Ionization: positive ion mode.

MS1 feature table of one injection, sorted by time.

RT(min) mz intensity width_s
0.33 796.779 4.3e3 1
0.33 106.948 2.5e4 1
0.33 650.852 2.5e4 1
0.33 362.925 2.4e4 1
0.33 260.895 2.4e4 1
0.33 886.764 2.2e4 1
0.33 766.766 2.2e4 1
0.33 630.788 2.1e4 1
0.33 834.749 2.1e4 1
0.33 698.774 2.1e4 1
0.33 480.835 2.0e4 1
0.33 464.862 1.9e4 1
0.33 342.860 1.9e4 1
0.33 902.738 1.8e4 1
0.33 124.919 1.6e4 1
0.33 578.937 1.5e4 1
0.33 200.039 1.5e4 2
0.33 786.826 1.3e4 1
0.33 412.847 1.2e4 1
0.33 498.902 1.1e4 1
0.33 566.889 1.1e4 1
0.33 548.824 1.0e4 1
0.33 336.842 9.7e3 1
0.33 616.812 9.6e3 1
0.33 854.815 9.0e3 1
0.33 374.971 8.5e3 1
0.33 752.788 8.4e3 1
0.33 684.801 8.4e3 1
0.33 90.974 8.1e3 2
0.33 634.880 7.4e3 1
0.33 448.890 6.6e3 1
0.33 355.056 6.5e3 1
0.33 574.992 6.1e3 1
0.33 351.986 5.6e3 1
0.33 360.998 5.5e3 3
0.34 371.032 1.5e4 1
0.34 387.003 1.1e4 1
0.34 197.099 8.7e3 2
0.34 207.970 2.1e4 1
0.34 213.072 8.5e3 2
0.34 179.087 6.4e3 2
0.35 180.901 1.7e4 1
0.35 201.930 1.6e4 1
0.35 164.926 1.2e4 2
0.35 196.876 1.2e4 1
0.35 212.848 3.9e3 1
0.35 157.107 3.6e3 1
0.35 156.074 2.0e4 1
0.35 110.068 1.7e4 1
0.35 304.160 1.7e4 1
0.35 169.055 1.3e4 1
0.35 185.956 1.2e4 2
0.35 152.028 1.1e4 2
0.35 151.046 9.9e3 1
0.35 290.144 9.8e3 1
0.35 326.012 8.7e3 2
0.35 320.973 8.3e3 3
0.35 137.068 8.0e3 2
0.35 289.941 6.7e3 1
0.35 162.952 6.3e3 1
0.35 468.915 6.2e3 2
0.35 164.006 5.8e3 1
0.35 514.333 5.6e3 2
0.35 155.039 3.8e3 1
0.35 404.221 3.6e3 2
0.36 241.029 2.4e4 2
0.36 84.042 2.0e4 2
0.36 159.074 1.7e4 2
0.36 511.098 1.5e4 2
0.36 332.985 1.0e4 2
0.36 304.997 9.3e3 2
0.36 298.990 8.4e3 2
0.36 195.000 5.7e3 2
0.36 458.008 5.2e3 1
0.36 442.008 5.2e3 1
0.36 311.014 5.0e3 1
0.36 425.876 5.0e3 1
0.36 533.079 4.4e3 1
0.36 391.192 4.4e3 1
0.36 424.947 4.1e3 2
0.36 333.178 3.9e3 2
0.36 489.116 2.4e4 2
0.36 126.019 1.6e4 1
0.36 381.081 1.2e4 2
0.36 257.000 8.3e3 2
0.36 235.018 8.0e3 2
0.36 102.052 6.8e3 2
0.36 261.034 5.3e3 2
0.36 366.072 4.5e3 2
0.36 313.028 4.3e3 2
0.37 365.104 2.5e4 2
0.37 414.971 5.3e3 4
0.37 80.971 5.3e3 2
0.37 430.967 4.7e3 2
0.37 436.951 3.9e3 3
0.37 382.064 3.8e3 2
0.37 114.063 1.6e4 2
0.37 129.063 1.4e4 2
0.37 136.046 5.8e3 1
0.37 370.074 5.6e3 1
0.37 171.146 4.6e3 1
0.38 543.134 2.5e4 2
0.38 228.978 1.4e4 2
0.38 298.051 1.4e4 2
0.38 292.102 1.0e4 3
0.38 138.053 8.2e3 2
0.38 487.031 8.1e3 2
0.38 471.056 6.8e3 2
0.38 260.169 6.4e3 2
0.38 369.250 4.6e3 2
0.38 274.090 2.0e4 3
0.38 102.089 1.8e4 1
0.38 244.078 1.3e4 2
0.38 705.187 1.3e4 2
0.38 528.160 1.1e4 3
0.38 279.092 7.4e3 3
0.38 177.006 6.9e3 3
0.38 233.024 5.7e3 4
0.38 264.118 5.1e3 2
0.38 475.263 4.0e3 2
0.38 326.954 3.7e3 2
0.39 517.265 1.9e4 1
0.39 484.117 1.7e4 1
0.39 348.070 1.7e4 3
0.39 360.223 1.1e4 2
0.39 259.134 1.0e4 2
0.39 346.042 9.7e3 2
0.39 542.371 9.6e3 1
0.39 345.216 8.3e3 2
0.39 276.116 7.3e3 2
0.39 416.243 7.1e3 1
0.39 386.234 5.9e3 2
0.39 430.237 5.8e3 3
0.39 308.087 5.5e3 3
0.39 343.208 5.2e3 2
0.39 506.098 5.1e3 1
0.39 221.029 5.1e3 3
0.39 603.303 5.0e3 1
0.39 331.205 5.0e3 1
0.39 315.197 4.2e3 2
0.39 147.111 4.1e3 6
0.39 353.093 3.7e3 5
0.40 170.072 2.5e4 1
0.40 361.182 2.1e4 2
0.40 112.048 2.0e4 2
0.40 314.084 1.6e4 2
0.40 212.089 1.4e4 1
0.40 215.065 1.2e4 1
0.40 246.180 1.2e4 3
0.40 346.037 9.4e3 2
0.40 187.108 8.6e3 2
0.40 228.078 8.4e3 1
0.40 324.053 8.1e3 2
0.40 136.059 7.6e3 1
0.40 273.004 7.2e3 2
0.40 176.123 6.3e3 2
0.40 111.052 6.3e3 2
0.40 363.188 6.1e3 3
0.40 483.251 6.0e3 1
0.40 327.063 5.2e3 3
0.40 362.012 5.0e3 3
0.40 374.219 4.2e3 2
0.40 302.151 4.1e3 1
0.40 174.147 7.4e3 2
0.40 275.933 6.7e3 3
0.40 234.905 5.1e3 3
0.40 173.089 4.3e3 3
0.40 139.082 3.9e3 2
0.41 186.111 6.1e3 2
0.41 207.983 4.4e3 8
0.41 199.185 4.1e3 9
0.41 193.928 9.5e3 7
0.41 131.927 5.4e3 8
0.42 161.977 1.1e4 7
0.42 270.952 4.4e3 3
0.42 249.046 4.0e3 6
0.42 172.953 6.6e3 4
0.43 179.987 5.1e3 10
0.43 236.070 2.2e4 8
0.43 265.023 2.1e4 12
0.43 218.148 9.0e3 8
0.43 204.994 5.1e3 6
0.43 185.112 4.5e3 7
0.44 265.020 2.0e4 3
0.44 218.980 1.2e4 6
0.44 130.524 7.0e3 7
0.44 139.530 6.2e3 6
0.44 169.033 5.5e3 3
0.46 195.965 2.1e4 9
0.46 156.039 6.8e3 10
0.48 167.011 6.2e3 8
0.48 112.975 4.7e3 7
0.48 165.043 4.2e3 6
0.49 123.038 6.7e3 7
0.50 165.047 5.0e3 3
0.51 266.885 4.6e3 7
0.51 255.942 4.3e3 4
0.51 160.985 6.0e3 5
0.51 139.015 4.7e3 4
0.51 79.016 4.4e3 6
